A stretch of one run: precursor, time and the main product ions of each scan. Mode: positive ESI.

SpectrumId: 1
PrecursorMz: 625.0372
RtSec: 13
Peak m/z	Relative intensity
622.0289	100.0
623.0317	33.0
540.0067	15.7
477.9908	6.4
558.0149	5.6
393.9702	4.3
455.9844	3.8
475.9944	3.8
541.0097	3.7
413.9758	3.0
331.9533	2.6
415.9763	2.1
289.9448	2.1
$$$$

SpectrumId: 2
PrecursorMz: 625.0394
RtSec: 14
Peak m/z	Relative intensity
622.0285	100.0
623.0317	36.5
540.0066	17.1
475.9946	8.5
477.9896	7.5
558.0176	7.0
393.9734	6.4
541.0086	5.7
455.9891	5.0
331.9542	3.7
413.9776	3.2
478.9924	2.9
415.9724	2.8
289.9443	2.2
$$$$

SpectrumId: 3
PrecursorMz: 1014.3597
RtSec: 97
Peak m/z	Relative intensity
204.0882	100.0
186.0771	74.7
138.0553	68.1
168.0663	54.7
205.1198	32.0
336.1288	29.6
213.0176	29.3
126.0550	28.9
398.0827	26.0
176.0576	23.8
407.1664	22.9
458.6785	21.9
219.1348	17.2
916.3339	17.2
$$$$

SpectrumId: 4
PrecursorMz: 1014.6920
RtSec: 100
Peak m/z	Relative intensity
204.0873	100.0
186.0773	86.4
138.0562	61.0
213.0182	43.1
205.1190	39.0
398.0878	37.4
168.0666	35.6
336.1273	27.4
407.1691	27.2
219.1353	25.6
126.0559	25.3
176.0551	19.8
581.2214	18.2
160.0978	15.5
$$$$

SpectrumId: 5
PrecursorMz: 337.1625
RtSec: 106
Peak m/z	Relative intensity
234.1229	100.0
235.1241	15.1
86.0964	15.0
180.0772	14.8
279.1288	14.1
129.1021	11.0
134.0695	10.9
175.1205	10.3
120.0828	10.2
110.0719	10.1
150.0612	9.1
261.1214	8.0
141.1056	7.6
187.1438	7.4
$$$$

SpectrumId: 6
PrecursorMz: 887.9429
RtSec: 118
Peak m/z	Relative intensity
200.1398	100.0
356.1904	59.0
339.1645	55.0
485.2369	52.6
887.9493	51.3
183.1107	42.8
885.4916	40.7
816.4252	39.9
468.2155	39.4
669.3571	37.8
175.1162	32.2
258.1104	30.9
878.9286	29.0
204.0943	28.2
$$$$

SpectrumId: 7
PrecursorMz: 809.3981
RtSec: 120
Peak m/z	Relative intensity
481.1919	100.0
187.1442	50.9
489.2666	49.6
482.1971	46.4
212.1027	46.1
243.1324	41.9
213.0899	40.5
300.1201	40.0
86.0984	39.2
324.1172	34.1
809.4057	34.1
556.2365	30.4
490.2711	28.0
452.1839	27.5
$$$$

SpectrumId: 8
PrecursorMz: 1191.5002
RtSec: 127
Peak m/z	Relative intensity
462.2664	100.0
480.2773	66.8
498.2867	55.9
463.2698	32.0
481.2796	17.3
499.2915	16.2
1013.5762	15.0
337.2523	14.6
1031.5873	13.3
516.2963	11.9
1014.5817	10.5
464.2676	7.9
1111.5448	7.9
1032.5924	6.5
$$$$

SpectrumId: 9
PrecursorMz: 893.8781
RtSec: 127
Peak m/z	Relative intensity
462.2664	100.0
463.2697	37.4
480.2776	35.9
337.2537	24.8
498.2857	24.0
464.2704	17.8
481.2810	9.6
319.2439	8.8
499.2892	8.7
126.0224	7.4
338.2567	7.0
516.2977	7.0
297.1497	6.9
227.1424	6.2
$$$$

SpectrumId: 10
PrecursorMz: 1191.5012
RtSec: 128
Peak m/z	Relative intensity
462.2676	100.0
480.2776	87.5
498.2852	63.0
463.2708	40.9
481.2792	26.4
499.2934	19.1
516.2997	15.9
337.2493	15.0
1013.5717	11.0
1031.5796	8.4
464.2689	7.7
1033.5988	7.3
1111.5519	7.2
1014.5844	6.4
$$$$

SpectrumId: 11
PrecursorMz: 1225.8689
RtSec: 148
Peak m/z	Relative intensity
373.2741	100.0
355.2639	48.2
374.2772	22.9
356.2665	15.1
391.2846	13.4
337.2527	6.0
817.5794	3.9
375.2809	3.0
392.2865	3.0
$$$$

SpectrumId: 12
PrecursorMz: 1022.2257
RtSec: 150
Peak m/z	Relative intensity
373.2741	100.0
355.2638	64.8
391.2841	60.7
374.2770	25.9
356.2667	16.0
392.2872	15.7
337.2526	7.5
817.5781	4.5
375.2802	3.3
159.1177	2.6
393.2904	2.6
818.5818	2.5
338.2562	2.3
357.2699	2.3
$$$$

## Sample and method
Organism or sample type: Mus musculus
Acquired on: impact
Material: feces
Genotype: ApoE knockout
Title: ApoE-Knockout Mice Hypoxia Antibiotics
